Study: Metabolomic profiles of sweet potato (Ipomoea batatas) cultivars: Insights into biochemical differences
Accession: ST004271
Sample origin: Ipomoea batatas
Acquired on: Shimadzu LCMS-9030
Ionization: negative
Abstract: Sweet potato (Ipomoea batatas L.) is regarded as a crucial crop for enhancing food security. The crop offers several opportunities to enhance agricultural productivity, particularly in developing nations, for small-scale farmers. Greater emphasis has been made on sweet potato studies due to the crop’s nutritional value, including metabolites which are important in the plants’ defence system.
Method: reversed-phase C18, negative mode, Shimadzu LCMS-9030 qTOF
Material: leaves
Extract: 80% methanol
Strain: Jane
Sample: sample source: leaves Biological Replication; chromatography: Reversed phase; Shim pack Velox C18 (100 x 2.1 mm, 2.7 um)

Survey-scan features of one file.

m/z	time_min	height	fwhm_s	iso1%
582.5423	7.66	1.2e3	4	-
484.6640	7.66	1.2e3	8	-
585.3046	7.66	1.2e3	8	-
556.5335	7.67	2.0e3	2	-
483.7290	7.67	1.7e3	8	-
619.2476	7.67	1.4e3	8	34
555.8851	7.67	1.2e3	2	-
556.0198	7.67	1.2e3	1	-
581.8325	7.67	1.1e3	2	-
582.7380	7.67	1.1e3	3	-
445.3705	7.67	3.5e3	2	-
556.2278	7.67	2.5e3	2	-
582.4118	7.67	1.5e3	2	96
483.5720	7.67	1.4e3	4	-
559.2910	7.67	1.3e3	4	-
556.4609	7.67	1.3e3	2	-
555.6154	7.67	1.2e3	1	-
581.5648	7.67	1.7e3	2	-
555.5713	7.67	1.4e3	2	-
581.9371	7.67	1.2e3	2	-
582.4673	7.68	2.4e3	3	43
484.8475	7.68	1.2e3	3	58
583.3976	7.68	1.1e3	4	-
484.7717	7.68	1.1e3	6	-
582.0261	7.68	2.2e3	2	-
556.4469	7.68	1.7e3	2	-
481.9154	7.68	1.4e3	2	-
555.3999	7.68	1.3e3	4	-
582.0930	7.68	1.3e3	2	-
483.6293	7.68	1.3e3	3	-
482.4131	7.69	1.9e3	1	-
483.5096	7.69	1.7e3	1	-
481.8918	7.69	1.3e3	1	-
581.5014	7.69	1.2e3	2	-
581.5539	7.69	1.2e3	2	-
255.1696	7.69	2.0e3	2	-
582.2420	7.69	1.1e3	4	-
717.2768	7.69	1.1e3	6	-
483.6019	7.69	1.2e3	7	-
555.5334	7.70	1.9e3	2	-
555.6031	7.70	1.3e3	2	-
481.3909	7.70	3.7e3	6	-
483.6541	7.70	1.7e3	3	-
481.7598	7.70	1.7e3	2	-
533.2892	7.70	1.5e3	9	-
481.4385	7.70	1.2e3	2	-
556.1559	7.70	2.4e3	1	-
581.8543	7.70	1.4e3	2	-
483.8422	7.70	1.2e3	3	-
615.2931	7.71	3.2e3	5	-
582.4501	7.71	2.6e3	2	-
582.0822	7.71	1.4e3	3	-
581.5346	7.71	1.3e3	1	-
582.0157	7.71	1.1e3	3	-
482.3985	7.72	1.9e3	3	-
483.8008	7.72	1.2e3	2	-
447.3774	7.72	2.5e3	1	-
659.2615	7.72	2.3e3	28	-
548.4383	7.72	1.7e3	2	-
484.3888	7.72	1.3e3	3	-
581.6285	7.72	1.2e3	3	-
581.9966	7.72	1.1e3	2	-
616.2969	7.72	1.1e3	5	-
535.3868	7.72	1.6e3	9	-
693.4514	7.73	1.5e3	12	-
559.3131	7.73	1.3e3	5	-
555.5440	7.73	1.2e3	2	-
379.2037	7.73	1.6e3	4	-
379.2859	7.73	1.4e3	5	-
555.4017	7.73	1.3e3	2	-
555.4137	7.73	1.9e3	1	55
581.8382	7.73	1.6e3	2	-
481.3622	7.73	1.2e3	11	-
581.6954	7.73	1.1e3	2	-
483.8117	7.73	1.1e3	2	-
581.8057	7.74	1.2e3	2	-
582.1469	7.74	2.1e3	2	-
548.4279	7.74	1.4e3	2	-
952.5054	7.74	1.2e3	5	-
550.3139	7.74	1.1e3	11	-
582.4110	7.75	1.9e3	5	-
581.5571	7.75	1.4e3	3	-
337.2061	7.75	1.7e3	6	-
582.5277	7.75	1.2e3	2	-
583.1318	7.75	1.1e3	6	-
647.2310	7.75	3.4e3	10	51
484.4020	7.75	1.5e3	3	-
445.3268	7.75	1.2e3	2	-
953.5156	7.76	3.5e3	9	53
581.4319	7.76	3.9e3	2	-
581.1254	7.76	1.7e3	2	-
607.2565	7.76	1.3e3	5	-
995.5660	7.77	3.1e3	9	-
931.5342	7.77	2.5e3	7	-
895.6590	7.77	2.0e3	5	-
951.5014	7.77	1.8e3	5	-
484.4080	7.77	1.5e3	2	-
929.5183	7.77	1.4e3	6	-
447.0179	7.77	1.2e3	2	-
445.6832	7.77	1.0e3	1	89
